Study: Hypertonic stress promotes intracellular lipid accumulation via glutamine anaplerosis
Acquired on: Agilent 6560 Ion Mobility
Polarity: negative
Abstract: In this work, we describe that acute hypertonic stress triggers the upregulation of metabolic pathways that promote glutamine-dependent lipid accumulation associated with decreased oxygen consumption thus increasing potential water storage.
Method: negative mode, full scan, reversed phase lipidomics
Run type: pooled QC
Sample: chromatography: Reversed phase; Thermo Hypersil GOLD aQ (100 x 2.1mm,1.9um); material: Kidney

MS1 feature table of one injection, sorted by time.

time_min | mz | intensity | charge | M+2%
19.13 | 311.0037 | 1.2e4 | - | -
19.15 | 251.0029 | 1.1e4 | - | -
19.17 | 579.0277 | 1.7e4 | - | -
19.17 | 254.9934 | 1.5e4 | - | -
19.17 | 369.0335 | 1.1e4 | - | -
19.18 | 389.0094 | 1.6e4 | - | -
19.18 | 663.0336 | 1.4e4 | - | -
19.18 | 264.9962 | 1.3e4 | - | -
19.20 | 289.0065 | 1.7e4 | - | -
19.20 | 201.1128 | 1.0e4 | - | -
19.20 | 1174.0460 | 9.6e3 | - | -
19.22 | 244.9853 | 1.4e4 | - | -
19.22 | 1175.0689 | 1.0e4 | - | -
19.23 | 242.9910 | 1.7e4 | - | -
19.25 | 337.0079 | 1.4e4 | - | -
19.25 | 327.0023 | 1.4e4 | - | -
19.27 | 417.0128 | 1.6e4 | - | -
19.27 | 215.1283 | 8.0e3 | - | -
19.28 | 305.0199 | 1.2e4 | - | -
19.30 | 304.9970 | 1.6e4 | - | -
19.30 | 571.0278 | 1.4e4 | - | -
19.30 | 212.9974 | 1.1e4 | - | -
19.30 | 1155.0773 | 8.1e3 | - | -
19.30 | 1195.0772 | 7.6e3 | - | -
19.32 | 242.9873 | 1.4e4 | - | -
19.32 | 295.0011 | 1.3e4 | - | -
19.32 | 1093.0694 | 9.5e3 | - | -
19.32 | 243.0046 | 9.2e3 | - | -
19.33 | 949.0594 | 1.1e4 | - | -
19.35 | 403.0117 | 1.6e4 | - | -
19.35 | 337.0272 | 1.2e4 | - | -
19.37 | 691.0370 | 1.5e4 | - | -
19.37 | 178.9944 | 9.4e3 | - | -
19.38 | 937.0577 | 1.2e4 | - | -
19.38 | 957.0588 | 1.1e4 | - | -
19.38 | 255.0028 | 1.1e4 | - | -
19.38 | 127.0397 | 7.8e3 | - | -
19.40 | 405.0144 | 2.1e4 | - | -
19.40 | 336.9992 | 1.6e4 | - | -
19.40 | 327.0041 | 1.4e4 | - | -
19.40 | 335.0034 | 1.4e4 | - | -
19.40 | 260.9997 | 1.2e4 | - | -
19.40 | 266.9877 | 1.2e4 | - | -
19.40 | 219.0032 | 1.1e4 | - | -
19.42 | 415.0144 | 1.8e4 | - | -
19.42 | 305.0053 | 1.5e4 | - | -
19.42 | 365.0114 | 1.5e4 | - | -
19.42 | 244.9992 | 1.4e4 | - | -
19.43 | 265.0085 | 1.0e4 | - | -
19.45 | 697.0380 | 1.4e4 | - | -
19.45 | 743.0413 | 1.4e4 | - | -
19.47 | 307.0029 | 1.9e4 | - | -
19.47 | 583.0285 | 1.6e4 | - | -
19.47 | 641.0333 | 1.5e4 | - | -
19.47 | 303.0034 | 1.4e4 | - | -
19.47 | 230.9875 | 1.2e4 | - | -
19.48 | 675.0367 | 1.5e4 | - | -
19.48 | 357.1900 | 8.1e3 | - | -
19.50 | 709.0379 | 1.5e4 | - | -
19.50 | 155.0711 | 1.3e4 | - | -
19.50 | 1099.0722 | 9.7e3 | - | -
19.52 | 427.0149 | 1.5e4 | - | -
19.52 | 1111.0732 | 9.2e3 | - | -
19.52 | 596.5259 | 7.9e3 | - | -
19.53 | 283.0027 | 1.5e4 | - | -
19.53 | 327.0010 | 1.4e4 | - | -
19.53 | 232.9851 | 9.6e3 | - | -
19.55 | 391.0056 | 2.1e4 | - | -
19.55 | 260.9970 | 1.0e4 | - | -
19.55 | 1101.0718 | 8.8e3 | - | -
19.55 | 271.0177 | 8.1e3 | - | -
19.55 | 1187.0817 | 7.7e3 | - | -
19.56 | 1065.0680 | 9.4e3 | - | -
19.58 | 419.0134 | 1.5e4 | - | -
19.58 | 240.9902 | 1.2e4 | - | -
19.60 | 266.9987 | 1.3e4 | - | -
19.60 | 305.0204 | 1.2e4 | - | -
19.61 | 557.0267 | 1.5e4 | - | -
19.61 | 231.0028 | 1.2e4 | - | -
19.63 | 317.0030 | 1.6e4 | - | -
19.63 | 375.0054 | 1.5e4 | - | -
19.63 | 369.0333 | 1.2e4 | - | -
19.63 | 222.9987 | 1.0e4 | - | -
19.65 | 1025.0658 | 1.0e4 | - | -
19.66 | 383.0113 | 1.9e4 | - | -
19.66 | 297.0014 | 1.4e4 | - | -
19.66 | 230.9873 | 1.3e4 | - | -
19.66 | 270.9986 | 1.1e4 | - | -
19.68 | 619.0301 | 1.5e4 | - | -
19.68 | 521.0222 | 1.3e4 | - | -
19.70 | 447.0178 | 1.6e4 | - | -
19.70 | 279.0015 | 1.1e4 | - | -
19.73 | 807.0471 | 1.4e4 | - | -
19.73 | 851.0513 | 1.3e4 | - | -
19.73 | 873.0522 | 1.2e4 | - | -
19.75 | 1177.0770 | 9.1e3 | - | -
19.76 | 242.9911 | 1.6e4 | - | -
19.76 | 244.9970 | 1.4e4 | - | -
19.76 | 271.0040 | 1.0e4 | - | -
19.78 | 775.0445 | 1.3e4 | - | -
19.78 | 255.0037 | 1.1e4 | - | -
19.78 | 1195.0778 | 7.7e3 | - | -
19.80 | 266.9877 | 1.1e4 | - | -
19.81 | 435.0134 | 1.6e4 | - | -
19.81 | 266.9982 | 1.2e4 | - | -
19.81 | 313.2376 | 8.1e3 | - | -
19.81 | 127.0399 | 7.9e3 | - | -
19.83 | 185.0814 | 1.0e4 | - | -
19.83 | 261.0004 | 9.7e3 | - | -
19.83 | 154.9930 | 8.5e3 | - | -
19.85 | 485.0175 | 1.5e4 | - | -
19.85 | 315.0057 | 1.4e4 | - | -
19.85 | 429.0189 | 1.2e4 | - | -
19.86 | 323.0094 | 2.2e4 | - | -
19.86 | 116.9959 | 8.4e3 | - | -
19.88 | 265.0086 | 1.0e4 | - | -
19.90 | 234.9993 | 1.0e4 | - | -
19.93 | 336.9998 | 1.6e4 | - | -
19.93 | 209.0030 | 1.3e4 | - | -
19.93 | 229.0073 | 9.5e3 | - | -
19.93 | 170.9875 | 8.9e3 | - | -
19.95 | 305.0053 | 1.3e4 | - | -
19.95 | 176.9980 | 1.2e4 | - | -
19.96 | 335.0054 | 1.6e4 | - | -
19.96 | 799.0482 | 1.2e4 | - | -
19.98 | 385.0106 | 1.6e4 | - | -
19.98 | 254.9883 | 1.6e4 | - | -
19.98 | 214.9952 | 1.2e4 | - | -
19.98 | 251.0021 | 1.2e4 | - | -
20.01 | 349.0056 | 1.5e4 | - | -
20.01 | 666.5091 | 8.6e3 | - | -
20.01 | 238.9947 | 8.2e3 | - | -
20.03 | 271.0048 | 1.1e4 | - | -
20.03 | 987.0603 | 1.1e4 | - | -
20.05 | 292.9957 | 1.1e4 | - | -
20.06 | 233.0036 | 1.1e4 | - | -
20.08 | 935.0581 | 1.2e4 | - | -
20.10 | 451.0159 | 1.7e4 | - | -
20.10 | 304.9975 | 1.5e4 | - | -
20.10 | 264.9911 | 1.5e4 | - | -
20.10 | 265.0087 | 1.1e4 | - | -
20.11 | 1087.0694 | 9.5e3 | - | -
20.13 | 353.0077 | 1.5e4 | - | -
20.16 | 473.0143 | 1.6e4 | - | -
20.16 | 369.0326 | 1.1e4 | - | -
20.16 | 232.9850 | 1.0e4 | - | -
20.18 | 285.0003 | 1.5e4 | - | -
20.18 | 457.0203 | 1.2e4 | - | -
20.19 | 269.0004 | 1.9e4 | - | -
20.19 | 298.9999 | 1.6e4 | - | -
20.21 | 609.0303 | 1.5e4 | - | -
20.21 | 296.9977 | 1.4e4 | - | -
20.23 | 127.0398 | 8.4e3 | - | -
20.24 | 369.0034 | 1.8e4 | - | -
20.24 | 431.2276 | 8.0e3 | - | -
20.24 | 205.0059 | 7.7e3 | - | -
20.26 | 367.0089 | 1.6e4 | - | -
20.28 | 337.0007 | 1.6e4 | - | -
20.28 | 305.0203 | 1.4e4 | - | -
20.28 | 266.9879 | 1.2e4 | - | -
20.29 | 343.0048 | 1.5e4 | - | -
20.29 | 231.0033 | 1.3e4 | - | -
20.29 | 377.0119 | 1.3e4 | - | -
20.29 | 387.2015 | 8.6e3 | - | -
20.31 | 266.9983 | 1.2e4 | - | -
20.34 | 355.0130 | 2.0e4 | - | -
20.34 | 244.9957 | 1.4e4 | - | -
20.34 | 1043.0650 | 1.1e4 | - | -
20.34 | 243.1232 | 8.0e3 | - | -
20.36 | 242.9900 | 1.7e4 | - | -
20.36 | 218.9877 | 1.1e4 | - | -
20.38 | 1013.0631 | 1.1e4 | - | -
20.39 | 254.9877 | 1.4e4 | - | -
20.41 | 711.0384 | 1.4e4 | - | -
20.43 | 308.9999 | 2.3e4 | - | -
20.44 | 257.1750 | 8.9e3 | - | -
20.48 | 207.0046 | 8.9e3 | - | -
20.48 | 205.0062 | 7.9e3 | - | -
20.49 | 433.0136 | 2.0e4 | - | -
20.49 | 509.0221 | 1.6e4 | - | -
20.49 | 429.0156 | 1.5e4 | - | -
20.49 | 327.0011 | 1.4e4 | - | -
20.49 | 357.1900 | 8.2e3 | - | -
20.49 | 1012.0592 | 8.1e3 | - | -
20.51 | 254.9928 | 1.6e4 | - | -
20.51 | 337.0272 | 1.2e4 | - | -
20.53 | 336.9990 | 1.5e4 | - | -
20.53 | 230.9965 | 1.2e4 | - | -
20.56 | 263.0098 | 1.1e4 | - | -
20.58 | 267.0054 | 1.2e4 | - | -
20.58 | 979.0616 | 1.1e4 | - | -
20.58 | 232.9847 | 9.0e3 | - | -
20.59 | 254.9874 | 1.5e4 | - | -
20.59 | 250.9941 | 1.2e4 | - | -
20.59 | 251.0096 | 9.1e3 | - | -
20.61 | 284.9983 | 1.3e4 | - | -
20.64 | 255.0034 | 1.1e4 | - | -
20.68 | 192.9906 | 1.6e4 | - | -
20.68 | 242.9914 | 1.5e4 | - | -
20.68 | 233.0031 | 1.0e4 | - | -
20.68 | 215.1282 | 8.7e3 | - | -
20.69 | 337.0266 | 1.2e4 | - | -
20.71 | 359.0022 | 1.9e4 | - | -
20.71 | 276.9960 | 1.9e4 | - | -
20.74 | 523.0211 | 1.4e4 | - | -
20.74 | 251.0021 | 1.2e4 | - | -
20.74 | 305.0201 | 1.2e4 | - | -
20.76 | 489.2713 | 8.3e3 | - | -
20.78 | 463.0167 | 1.6e4 | - | -
20.78 | 292.9997 | 1.2e4 | - | -
20.78 | 279.0001 | 1.0e4 | - | -
20.78 | 206.9882 | 7.8e3 | - | -
20.81 | 303.0037 | 1.4e4 | - | -
20.81 | 162.9977 | 8.2e3 | - | -
20.83 | 304.9965 | 1.6e4 | - | -
20.84 | 1015.0624 | 1.0e4 | - | -
20.84 | 1137.0747 | 8.0e3 | - | -
20.84 | 202.9943 | 7.7e3 | - | -
20.86 | 257.1750 | 8.6e3 | - | -
20.88 | 487.0191 | 2.1e4 | - | -
20.88 | 597.0283 | 1.5e4 | - | -
20.89 | 387.0143 | 1.7e4 | - | -
20.89 | 565.0260 | 1.4e4 | - | -
20.89 | 285.0001 | 1.4e4 | - | -
20.89 | 263.0028 | 1.2e4 | - | -
20.89 | 373.1860 | 8.8e3 | - | -
20.89 | 1189.0785 | 7.6e3 | - | -
20.91 | 272.9961 | 1.3e4 | - | -
20.91 | 369.0334 | 1.2e4 | - | -
20.92 | 335.0062 | 1.4e4 | - | -
20.92 | 220.9848 | 1.1e4 | - | -
20.94 | 259.0008 | 2.2e4 | - | -
20.94 | 617.0302 | 1.3e4 | - | -
20.94 | 243.1232 | 7.9e3 | - | -
20.96 | 214.9951 | 9.6e3 | - | -
20.99 | 339.0067 | 2.0e4 | - | -
20.99 | 415.2324 | 8.9e3 | - | -
21.02 | 337.0057 | 1.5e4 | - | -
21.04 | 337.0276 | 1.3e4 | - | -
21.04 | 266.9991 | 1.2e4 | - | -
21.06 | 204.9908 | 1.8e4 | - | -
21.06 | 587.0270 | 1.6e4 | - | -
21.06 | 282.9998 | 1.3e4 | - | -
21.06 | 271.0173 | 8.6e3 | - | -
21.06 | 170.9876 | 8.4e3 | - | -
21.07 | 266.9878 | 1.2e4 | - | -
21.07 | 260.9981 | 1.0e4 | - | -
21.09 | 301.0040 | 1.8e4 | - | -
21.09 | 493.0211 | 1.5e4 | - | -
21.11 | 325.0011 | 1.6e4 | - | -
21.11 | 457.0157 | 1.4e4 | - | -
21.11 | 262.9934 | 1.3e4 | - | -
21.11 | 263.0101 | 1.2e4 | - | -
21.12 | 319.0022 | 2.2e4 | - | -
21.12 | 295.0016 | 1.4e4 | - | -
21.12 | 336.9991 | 1.3e4 | - | -
21.12 | 279.0017 | 1.1e4 | - | -
21.12 | 219.0034 | 1.1e4 | - | -
21.12 | 111.0449 | 9.3e3 | - | -
21.14 | 260.9991 | 1.1e4 | - | -
21.14 | 1019.0638 | 1.0e4 | - | -
21.14 | 299.1494 | 9.1e3 | - | -
21.14 | 238.9946 | 8.1e3 | - | -
21.16 | 455.0151 | 2.0e4 | - | -
21.16 | 357.0039 | 1.8e4 | - | -
21.16 | 317.1597 | 8.8e3 | - | -
21.16 | 1183.0789 | 7.7e3 | - | -
21.17 | 373.0097 | 2.4e4 | - | -
21.17 | 267.0053 | 1.1e4 | - | -
21.17 | 214.9951 | 1.1e4 | - | -
21.17 | 215.1284 | 8.2e3 | - | -
21.19 | 283.0034 | 1.4e4 | - | -
21.19 | 235.0010 | 9.5e3 | - | -
21.21 | 265.0088 | 9.9e3 | - | -
21.22 | 995.0622 | 1.0e4 | - | -
21.24 | 263.0022 | 1.3e4 | - | -
21.24 | 205.0062 | 8.0e3 | - | -
21.26 | 994.9361 | 1.4e4 | - | -
21.27 | 515.0213 | 1.8e4 | - | -
21.27 | 232.9848 | 9.4e3 | - | -
21.31 | 285.0005 | 1.4e4 | - | -
21.31 | 357.1896 | 8.1e3 | - | -
21.32 | 839.0499 | 1.3e4 | - | -
21.32 | 271.0170 | 8.6e3 | - | -
21.34 | 551.0258 | 1.6e4 | - | -
21.34 | 230.9873 | 1.4e4 | - | -
21.34 | 233.0035 | 9.8e3 | - | -
21.37 | 377.0091 | 1.4e4 | - | -
21.37 | 295.0007 | 1.4e4 | - | -
21.37 | 244.9955 | 1.2e4 | - | -
21.37 | 1175.0767 | 7.7e3 | - | -
21.39 | 759.0419 | 1.2e4 | - | -
21.39 | 270.9996 | 1.1e4 | - | -
21.41 | 585.0271 | 1.4e4 | - | -
21.42 | 481.0180 | 1.5e4 | - | -
21.42 | 264.9957 | 1.3e4 | - | -
21.44 | 379.0088 | 1.6e4 | - | -
21.47 | 325.1848 | 1.7e4 | - | -
21.47 | 241.0067 | 1.4e4 | - | -
21.47 | 337.0085 | 1.3e4 | - | -
21.49 | 637.0327 | 1.4e4 | - | -
21.49 | 215.1282 | 8.5e3 | - | -
21.51 | 251.0020 | 1.3e4 | - | -
21.51 | 265.0084 | 1.0e4 | - | -
21.52 | 361.0084 | 1.5e4 | - | -
21.54 | 255.0038 | 1.1e4 | - | -
21.56 | 437.0173 | 1.8e4 | - | -
21.56 | 270.9979 | 1.1e4 | - | -
21.56 | 299.1858 | 7.7e3 | - | -
21.57 | 505.0180 | 1.7e4 | - | -
21.57 | 242.9907 | 1.6e4 | - | -
21.59 | 369.0335 | 1.1e4 | - | -
21.61 | 299.0003 | 1.6e4 | - | -
21.61 | 311.1687 | 1.4e4 | - | -
21.61 | 305.0204 | 1.3e4 | - | -
21.61 | 337.0279 | 1.2e4 | - | -
21.61 | 267.0055 | 1.2e4 | - | -
21.61 | 266.9879 | 1.2e4 | - | -
21.64 | 242.9916 | 1.5e4 | - | -
21.65 | 295.0023 | 1.4e4 | - | -
21.65 | 271.0038 | 1.1e4 | - | -
21.67 | 291.0059 | 2.4e4 | - | -
21.67 | 296.9962 | 1.2e4 | - | -
21.74 | 244.9850 | 1.4e4 | - | -
21.74 | 245.0016 | 1.3e4 | - | -
21.74 | 1055.0693 | 1.0e4 | - | -
21.75 | 313.2377 | 7.8e3 | - | -
21.75 | 489.2711 | 7.7e3 | - | -
21.77 | 222.9990 | 1.0e4 | - | -
21.80 | 273.0091 | 1.5e4 | - | -
21.84 | 335.0051 | 1.5e4 | - | -
21.84 | 292.9983 | 1.2e4 | - | -
21.85 | 206.9882 | 7.9e3 | - | -
21.87 | 254.9879 | 1.5e4 | - | -
21.87 | 260.9998 | 1.1e4 | - | -
21.87 | 250.9941 | 1.1e4 | - | -
21.87 | 255.0050 | 1.1e4 | - | -
21.87 | 251.0096 | 9.5e3 | - | -
21.89 | 297.0014 | 1.4e4 | - | -
21.89 | 262.9930 | 1.2e4 | - | -
21.89 | 369.0336 | 1.1e4 | - | -
21.89 | 311.0052 | 9.5e3 | - | -
21.90 | 244.9964 | 1.3e4 | - | -
21.90 | 295.0003 | 1.3e4 | - | -
21.90 | 263.0102 | 1.1e4 | - | -
21.94 | 483.0174 | 1.8e4 | - | -
21.95 | 304.9971 | 1.4e4 | - | -
21.95 | 187.0970 | 8.1e3 | - | -
21.97 | 401.0392 | 9.3e3 | - | -
21.99 | 303.0009 | 1.2e4 | - | -
21.99 | 311.0021 | 1.0e4 | - | -
22.00 | 419.0117 | 1.4e4 | - | -
22.00 | 266.9981 | 1.2e4 | - | -
22.02 | 251.0020 | 1.0e4 | - | -
22.02 | 178.9942 | 8.5e3 | - | -
22.02 | 202.9945 | 7.8e3 | - | -
22.05 | 351.0068 | 2.1e4 | - | -
22.05 | 471.0165 | 1.5e4 | - | -
22.05 | 305.0056 | 1.4e4 | - | -
22.05 | 474.2847 | 8.3e3 | - | -
22.09 | 166.9937 | 8.7e3 | - | -
22.10 | 263.0023 | 1.2e4 | - | -
22.12 | 321.0073 | 1.5e4 | - | -
22.12 | 337.0272 | 1.2e4 | - | -
22.12 | 243.1232 | 8.5e3 | - | -
22.12 | 271.0171 | 8.1e3 | - | -
22.14 | 283.0035 | 1.4e4 | - | -
22.14 | 254.9878 | 1.3e4 | - | -
22.15 | 327.0009 | 1.3e4 | - | -
22.15 | 214.9944 | 1.0e4 | - | -
22.17 | 212.9975 | 1.1e4 | - | -
22.17 | 219.0029 | 1.1e4 | - | -
22.17 | 251.0101 | 9.7e3 | - | -
22.19 | 475.0153 | 1.2e4 | - | -
22.20 | 305.0204 | 1.2e4 | - | -
22.20 | 230.9973 | 1.2e4 | - | -
22.20 | 127.0398 | 8.2e3 | - | -
22.24 | 254.9930 | 1.7e4 | - | -
22.24 | 242.9908 | 1.5e4 | - | -
22.24 | 233.0034 | 9.8e3 | - | -
22.25 | 421.1876 | 1.9e4 | - | -
22.25 | 253.0085 | 8.4e3 | - | -
22.27 | 333.0085 | 1.5e4 | - | -
22.27 | 479.0207 | 1.4e4 | - | -
22.27 | 250.9942 | 1.1e4 | - | -
22.27 | 238.9949 | 8.4e3 | - | -
22.30 | 304.9970 | 1.4e4 | - | -
22.30 | 295.0020 | 1.3e4 | - | -
22.30 | 231.0039 | 1.2e4 | - | -
22.30 | 373.1858 | 9.2e3 | - | -
22.30 | 232.9976 | 8.6e3 | - | -
22.32 | 345.1554 | 8.1e3 | - | -
22.34 | 302.9998 | 1.2e4 | - | -
22.34 | 431.2277 | 7.9e3 | - | -
22.35 | 254.9884 | 1.6e4 | - | -
22.35 | 345.0076 | 1.3e4 | - | -
22.37 | 461.0182 | 1.4e4 | - | -
22.37 | 218.9878 | 1.2e4 | - | -
22.37 | 315.0086 | 1.2e4 | - | -
22.37 | 781.0453 | 1.1e4 | - | -
